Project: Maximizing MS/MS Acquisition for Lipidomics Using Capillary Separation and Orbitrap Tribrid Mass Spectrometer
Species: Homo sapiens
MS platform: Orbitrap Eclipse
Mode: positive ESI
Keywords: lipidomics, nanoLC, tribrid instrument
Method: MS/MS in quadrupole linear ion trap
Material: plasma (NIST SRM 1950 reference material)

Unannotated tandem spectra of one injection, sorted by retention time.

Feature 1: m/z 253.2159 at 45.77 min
197.0860;1000 98.9590;753 141.0170;494 56.9950;411 95.0970;338
68.9890;261 81.1020;249 235.1241;233 123.0130;225 109.0741;219
85.0431;191 83.0100;189 178.9101;174 147.0540;161 164.9490;152
211.0600;151 225.2030;136 193.1571;126 179.2100;118 105.0730;110
207.1150;109 54.9830;107

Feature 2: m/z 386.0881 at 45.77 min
357.7530;1000 226.0600;536 225.0520;444 240.0450;274 239.1190;208
222.1060;193 300.1211;173 74.0390;164 148.9960;143 91.0120;140
221.0950;140 166.9511;132 73.0371;126 245.0741;99 296.1330;97
227.9631;81 227.0851;79 149.9680;78 168.0710;75 218.9850;68
99.0290;63 102.0350;54

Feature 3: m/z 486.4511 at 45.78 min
60.0061;1000 58.9370;204 102.0860;194 88.0820;151 402.7770;111
403.2310;73 374.3630;68 422.3150;61 374.8220;60 430.7660;55
313.0310;45 73.9111;39 438.5220;36 89.9770;36 386.2350;35
430.1600;35 81.0071;35 357.9560;34 138.9901;32 400.9660;30
376.9521;30 389.2100;29

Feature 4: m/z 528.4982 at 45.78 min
183.9581;1000 102.0120;905 104.1261;798 103.1050;247 511.2370;179
85.0891;51 511.5901;49 95.1101;47 403.7080;40 512.5840;40
346.3951;37 411.3220;33 419.8091;31 83.0100;27 325.9930;26
335.2180;23 399.9940;23 405.2720;21 123.1100;21 445.7280;20
345.3550;20 81.0891;20

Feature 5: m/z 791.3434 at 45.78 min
184.0460;1000 315.3350;526 314.2890;314 775.3580;227 651.7260;91
85.9640;82 521.5360;65 96.9870;62 482.2251;61 142.0851;50
111.0540;49 732.2880;49 549.4481;43 197.0130;40 282.3180;37
185.0080;33 733.6440;33 651.3281;33 410.2201;32 592.4951;31
609.7290;28 750.1140;27

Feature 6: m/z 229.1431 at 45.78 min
100.0171;1000 68.9650;154 114.0591;104 115.1040;97 88.0670;71
95.0950;62 150.9930;61 57.0341;53 83.0780;46 173.1620;42
108.0771;40 104.9981;35 66.9710;34 158.9981;31 142.1291;24
73.0270;24 81.0330;24 89.0540;22 155.0110;19 70.9030;19
212.2570;18 132.9650;17

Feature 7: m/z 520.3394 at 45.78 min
184.1120;1000 102.1330;931 104.0451;821 88.0580;162 502.3440;135
299.1771;105 299.8481;97 158.9240;96 221.0830;72 282.0040;61
86.0020;56 74.0491;52 239.0740;52 223.0430;49 222.0991;49
159.9481;43 415.9140;43 443.1710;42 125.1030;41 90.9651;39
298.8210;37 85.0310;35

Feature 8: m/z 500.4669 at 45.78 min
74.0131;1000 159.1450;193 102.0620;151 75.0280;146 265.0421;132
381.2691;96 197.1990;90 202.0441;81 359.3231;65 358.8361;62
476.1750;62 359.9680;62 439.3020;60 373.8800;58 183.1581;54
333.1260;53 451.4991;52 428.0550;51 385.7700;50 83.1120;49
360.3960;48 357.7180;47

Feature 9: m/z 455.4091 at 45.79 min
231.1730;1000 357.6530;540 437.3450;480 385.7440;411 355.6800;411
149.1231;275 102.0200;206 95.0780;184 111.0120;160 71.0290;138
386.2170;131 56.9331;129 343.0231;120 213.1450;119 413.7030;118
97.0471;115 85.0880;113 413.1391;111 285.8820;111 83.0591;105
185.0991;103 143.0160;102

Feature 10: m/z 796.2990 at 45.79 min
184.1030;1000 553.0300;137 525.9450;85 185.0910;63 468.8921;55
584.8030;50 86.0150;44 400.7650;39 510.8771;37 523.3430;34
484.4980;32 551.5790;31 244.0280;26 737.4630;25 465.1650;22
426.7010;20 523.8200;19 136.8321;19 483.6940;19 575.8860;18
569.7090;18 415.1100;16

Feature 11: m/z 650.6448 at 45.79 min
550.9951;1000 466.8660;725 264.2180;642 523.9370;627 508.8230;418
424.9260;274 397.8190;261 632.7250;255 481.7521;225 583.0000;225
354.7770;210 382.6920;167 482.3680;145 509.2061;134 184.0381;121
440.0451;108 282.2961;98 485.0321;96 614.5281;85 547.6321;80
512.9001;78 590.5330;76

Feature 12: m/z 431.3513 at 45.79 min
361.0230;1000 431.3470;571 72.9680;268 167.0620;266 90.9920;257
342.9410;235 165.1360;229 166.1760;159 359.6610;143 413.4230;126
359.9810;121 102.0980;103 71.0310;98 360.4040;83 95.1190;78
395.2531;76 132.9990;72 74.9350;72 149.0890;72 68.9500;68
345.3110;67 357.7000;65

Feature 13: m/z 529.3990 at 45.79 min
184.1100;1000 102.1231;763 104.1070;681 369.3750;578 185.0440;422
103.0581;319 512.5870;213 88.0720;179 105.1390;175 512.2850;159
127.0291;119 379.1420;87 390.3251;77 495.5050;71 86.0481;69
116.0751;62 486.3581;61 372.2941;55 450.9631;54 441.0060;53
418.2990;52 325.1360;50

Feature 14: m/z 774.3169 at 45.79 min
510.8310;1000 468.7970;967 426.7600;878 578.9730;862 716.0400;805
384.8120;789 542.9640;595 483.7510;538 316.2480;475 511.1400;472
515.0700;434 441.8760;383 605.9891;362 356.8021;323 592.0101;323
184.0480;263 564.7340;257 593.5521;241 355.2290;234 551.6951;224
552.9940;220 526.8901;208

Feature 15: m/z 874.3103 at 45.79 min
314.3490;1000 575.5110;919 601.5010;625 577.6160;546 95.0610;206
80.9771;139 575.9930;99 121.0630;91 83.0170;86 603.6140;76
582.5400;74 638.0610;62 263.1640;58 271.9711;56 676.0340;52
243.0690;50 137.0920;49 576.6910;43 520.0981;43 109.0230;42
734.8920;42 637.5890;41

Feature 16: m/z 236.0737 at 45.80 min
219.0380;1000 57.0240;517 180.1290;460 140.9731;433 95.0170;411
104.0840;176 178.9841;141 102.0290;138 55.9610;134 58.0010;122
218.1510;116 119.0960;70 133.0051;67 135.1320;60 105.0741;55
162.0620;55 121.0420;52 190.9141;49 123.9801;48 177.0410;42
44.9090;41 159.1891;38

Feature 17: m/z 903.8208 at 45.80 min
604.6331;1000 603.6140;392 606.6100;127 602.6130;106 605.5740;102
81.0181;89 601.6740;71 266.1801;57 97.1070;55 95.1080;54
121.1480;40 603.0110;28 630.2921;27 83.0640;26 183.9870;20
305.8520;19 629.4980;19 245.0850;18 254.8941;17 111.1481;15
247.0050;14 861.7290;14

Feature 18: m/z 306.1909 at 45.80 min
99.0011;1000 88.1010;807 72.9880;154 71.0811;97 288.1120;75
109.0891;65 57.0360;60 74.0870;55 218.0360;51 125.0021;48
275.0380;46 89.0460;40 165.1900;36 264.0751;36 135.1801;36
54.9090;34 172.9611;33 142.9180;31 147.0000;31 221.9110;30
121.8940;29 112.0570;29

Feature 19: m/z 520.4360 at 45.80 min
102.1110;1000 184.0420;723 104.0890;403 88.0691;125 502.3010;97
383.4420;95 299.9720;81 159.0621;73 299.0880;50 72.9330;39
496.9480;38 226.8240;36 85.0151;36 240.0330;34 74.0011;33
252.2321;32 86.0400;31 382.3960;31 443.2990;31 159.9170;30
161.0390;29 296.0990;29

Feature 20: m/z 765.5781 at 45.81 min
102.1210;1000 195.0261;220 203.2440;111 103.0750;108 81.0560;100
747.3260;73 183.9370;69 496.2650;67 287.3610;57 121.0311;55
430.4770;53 88.1211;51 95.1080;47 85.0680;46 571.2300;45
135.0720;43 551.3020;38 688.5390;38 485.0830;37 624.9000;37
608.0690;36 703.3130;36

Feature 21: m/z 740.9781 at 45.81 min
184.0711;1000 467.2951;543 184.9940;531 185.9640;312 535.8221;266
344.7950;262 523.6201;252 522.9610;235 102.1330;228 617.7001;224
166.9830;216 415.1890;208 508.9580;198 494.0470;198 121.0230;186
495.6551;175 298.9400;174 465.7521;172 656.8970;170 695.0250;165
613.0681;159 480.8600;158

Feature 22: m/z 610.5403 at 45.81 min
355.0870;1000 284.9110;186 239.0580;176 299.0351;152 468.8501;104
575.9531;97 221.0331;95 510.7280;94 90.9650;90 575.4810;82
426.7101;79 72.9320;76 109.1490;60 521.2870;54 401.0190;51
283.2380;50 148.9020;50 336.9720;49 71.0380;48 271.2180;47
443.5010;47 400.0960;47

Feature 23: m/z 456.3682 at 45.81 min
73.9640;1000 85.1151;419 231.1801;318 232.1081;271 386.6600;239
438.2891;234 58.8930;219 214.9881;209 334.9110;195 100.9041;184
227.0710;182 439.3611;175 400.4700;174 103.0581;173 414.1120;143
327.1391;142 174.9311;135 382.6520;127 56.9490;116 216.8050;112
375.3201;111 81.1120;110

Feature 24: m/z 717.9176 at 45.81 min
183.9760;1000 658.9120;811 513.8040;650 510.8230;518 484.7861;470
386.7230;456 427.6950;433 581.9800;428 88.0270;427 512.7211;401
496.8260;369 470.7991;344 514.7671;334 485.7421;323 384.6680;320
468.7890;319 443.6970;304 471.8460;296 523.2411;296 517.8190;287
426.7210;283 523.8600;281

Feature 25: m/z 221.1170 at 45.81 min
91.0110;1000 72.9741;847 92.0331;547 73.9770;540 138.0430;94
180.0940;85 161.9190;72 87.0861;64 165.9541;52 208.0810;51
74.9240;48 88.0320;48 204.0960;43 93.0741;41 56.9880;41
194.1651;40 124.1090;35 176.0210;35 207.1910;34 136.9911;33
95.9400;31 121.9541;30

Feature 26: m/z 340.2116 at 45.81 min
56.9031;1000 165.1030;861 100.1021;735 249.2050;657 267.2340;538
210.2010;521 147.0340;479 221.0891;458 227.0911;438 83.0650;411
95.1120;409 111.0000;390 69.0060;376 213.1560;288 209.1810;278
84.1161;246 182.0721;241 88.0180;238 284.0860;237 323.2201;221
148.9240;216 96.9990;198

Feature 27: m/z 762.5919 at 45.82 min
184.0880;1000 184.9810;198 186.0730;110 104.0321;19 124.9871;16
703.3860;12

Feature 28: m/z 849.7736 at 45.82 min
576.5621;1000 550.5161;699 578.5500;415 552.5900;250 551.6000;230
575.5160;222 549.7180;163 80.9851;129 184.1280;126 94.9970;108
604.3830;108 239.1411;107 549.3500;104 577.2740;101 551.0530;73
577.6480;64 120.9730;57 313.1571;50 265.3241;49 799.0930;48
123.0461;47 689.2580;44

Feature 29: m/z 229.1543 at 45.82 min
100.1131;1000 69.0100;155 114.1090;114 88.0510;95 54.9680;91
115.1560;81 150.9140;77 95.0390;66 108.0690;59 83.0560;47
96.9980;41 72.9910;38 57.0131;35 110.9430;32 109.0070;30
70.0260;29 142.0761;28 183.0230;28 105.0350;27 172.8961;26
89.0720;25 101.0910;21

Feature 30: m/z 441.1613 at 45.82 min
99.0321;1000 352.1211;396 356.9380;127 370.7780;98 381.2000;61
56.9231;49 102.1260;49 370.3221;44 371.2730;38 199.2211;32
385.1011;31 127.0571;31 265.2860;31 423.1541;29 180.9801;27
398.9330;25 87.9290;23 58.9170;22 158.9190;21 111.0580;20
97.1340;20 185.2290;19
